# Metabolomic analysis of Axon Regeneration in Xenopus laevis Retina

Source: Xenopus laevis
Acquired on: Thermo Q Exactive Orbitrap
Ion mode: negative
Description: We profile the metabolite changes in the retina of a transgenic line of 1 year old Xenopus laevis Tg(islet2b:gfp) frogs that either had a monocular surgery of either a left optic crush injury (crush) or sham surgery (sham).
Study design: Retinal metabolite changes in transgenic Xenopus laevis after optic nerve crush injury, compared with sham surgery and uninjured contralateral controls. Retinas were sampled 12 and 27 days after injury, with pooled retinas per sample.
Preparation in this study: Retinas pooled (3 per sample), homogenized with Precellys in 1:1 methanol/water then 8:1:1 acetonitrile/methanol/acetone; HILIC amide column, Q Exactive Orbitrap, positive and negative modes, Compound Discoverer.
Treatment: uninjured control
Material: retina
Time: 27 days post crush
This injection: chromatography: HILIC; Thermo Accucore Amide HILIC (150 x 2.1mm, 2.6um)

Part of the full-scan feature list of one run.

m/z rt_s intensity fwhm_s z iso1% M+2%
126.8800 290 2.0e5 6 - - -
90.9795 290 1.8e5 8 - - -
191.8546 290 1.7e5 7 - - -
177.8649 290 1.5e5 9 - - -
225.7957 290 1.4e5 6 - - -
305.9638 290 1.2e5 4 - - -
250.1118 290 1.0e5 12 - - -
222.0802 290 9.9e4 13 - - -
219.0904 290 8.6e4 17 - - -
127.8964 290 8.4e4 5 - - -
789.4195 290 7.3e4 6 - - -
159.8780 290 6.9e4 8 - - -
141.8671 290 6.2e4 4 - - -
225.8463 290 5.6e4 6 - - -
181.8369 290 5.3e4 3 - - -
171.8704 290 4.8e4 8 - - -
898.3381 290 4.7e4 5 - - -
297.9592 290 4.2e4 12 - - -
157.8703 290 4.0e4 4 - - -
311.9752 290 2.5e4 8 - - -
176.8364 291 1.6e5 5 - - -
144.9424 291 6.5e4 4 - - -
169.8733 291 5.3e4 13 - - -
121.0285 291 5.3e4 5 - - -
138.0187 291 4.5e4 6 - - -
91.4908 294 2.6e4 6 - - -
204.9438 295 1.5e5 3 - - -
135.0749 295 1.5e5 4 - - -
195.8054 295 8.0e4 6 - - -
184.8860 295 6.2e4 6 - - -
182.8994 295 2.7e4 6 - - -
418.6058 295 2.4e4 7 - - -
386.0747 296 2.6e4 8 - - -
300.0968 296 9.4e3 9 - - -
443.6790 300 2.5e5 4 - - -
437.6880 300 1.9e5 4 - - -
173.0846 300 1.8e5 6 - - -
413.6506 300 1.8e5 4 - - -
223.8494 300 1.7e5 7 - - -
469.7132 300 1.6e5 4 - - -
467.7162 300 1.6e5 4 - - -
411.6536 300 1.4e5 4 - - -
471.7102 300 1.3e5 4 - - -
177.8443 300 1.3e5 8 - - -
415.6477 300 1.1e5 4 - - -
265.8514 300 1.0e5 9 - - -
189.9311 300 9.2e4 6 - - -
253.8271 300 8.8e4 8 - - -
445.6759 300 8.8e4 5 - - -
179.8417 300 8.4e4 8 - - -
258.8193 300 8.3e4 8 - - -
256.8222 300 7.2e4 8 - - -
267.8485 300 7.1e4 9 - - -
181.8368 300 7.0e4 7 - - -
163.8463 300 6.7e4 10 - - -
409.6569 300 6.2e4 4 - - -
465.7192 300 5.9e4 4 - - -
236.0961 300 5.8e4 8 - - -
179.8398 300 5.8e4 4 - - -
261.8133 300 5.6e4 8 - - -
144.9224 300 5.2e4 3 - - -
211.8307 300 5.1e4 9 - - -
180.9726 300 4.6e4 9 - - -
473.7072 300 4.6e4 4 - - -
183.8341 300 4.2e4 4 - - -
91.0181 300 3.9e4 4 - - -
260.8163 300 3.3e4 7 - - -
417.6447 300 3.3e4 5 - - -
279.8671 300 3.2e4 9 - - -
165.8434 300 2.8e4 10 - - -
209.0615 300 2.6e4 7 - - -
447.6731 300 2.6e4 5 - - -
454.6775 300 2.5e4 5 - - -
119.9460 300 2.1e4 9 - - -
127.0004 300 1.8e4 12 - - -
116.0029 300 1.7e4 12 - - -
452.6802 300 1.7e4 7 - - -
220.8142 300 1.6e4 9 - - -
135.0750 301 1.2e5 9 - - -
297.9593 301 3.0e4 6 - - -
121.0285 301 2.2e4 8 - - -
140.9120 301 2.2e4 8 - - -
254.1248 301 1.7e4 12 - - -
118.0000 301 1.6e4 9 - - -
90.5183 301 1.2e4 16 - - -
166.9237 301 9.5e3 14 - - -
159.0656 301 8.9e3 7 - - -
164.8359 302 2.2e5 4 - - -
154.8979 302 1.7e4 10 - - -
421.2271 302 1.0e4 13 - - -
92.9269 303 1.6e5 9 - - -
102.9557 303 1.6e5 9 - - -
197.8127 303 1.4e5 8 - - -
197.8028 303 1.3e5 7 - - -
94.9240 303 1.0e5 9 - - -
195.8059 303 1.0e5 7 - - -
171.8598 303 8.5e4 4 - - -
104.9528 303 6.3e4 9 - - -
171.8315 303 5.0e4 6 - - -
197.8141 303 4.8e4 7 - - -
